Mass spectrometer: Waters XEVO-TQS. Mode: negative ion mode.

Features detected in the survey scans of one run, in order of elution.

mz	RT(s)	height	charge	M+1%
148.780	515	8.8e6	-	-
149.100	515	8.7e6	-	-
148.716	515	8.5e6	-	-
148.844	515	8.5e6	-	-
149.228	515	7.5e6	-	-
148.652	515	7.5e6	-	-
149.164	515	7.2e6	-	-
148.588	515	5.5e6	-	-
114.976	515	5.0e6	-	-
115.040	515	4.4e6	-	-
114.784	515	4.2e6	-	-
115.104	515	4.0e6	-	-
133.094	515	3.8e6	-	-
149.292	515	3.8e6	-	-
114.592	515	3.7e6	-	-
115.232	515	3.5e6	-	-
115.296	515	2.1e6	-	-
141.097	515	1.7e6	-	-
114.848	518	6.0e6	-	-
114.912	518	5.8e6	-	-
115.168	518	5.3e6	-	-
172.852	518	4.1e6	-	-
114.656	518	3.7e6	-	-
114.720	518	3.6e6	-	-
140.905	518	1.7e6	-	-
233.160	520	3.5e6	-	-
293.977	520	2.5e6	-	-
293.529	520	2.5e6	-	-
232.775	520	2.0e6	-	-
192.891	520	1.7e6	-	-
193.083	520	1.6e6	-	-
233.224	520	1.4e6	-	-
340.069	520	1.2e6	-	-
132.966	523	3.1e6	-	-
192.315	523	2.5e6	-	-
293.593	523	2.0e6	-	-
293.721	523	2.0e6	-	-
236.425	523	1.6e6	-	-
294.809	525	5.4e6	-	-
111.006	525	5.0e6	-	-
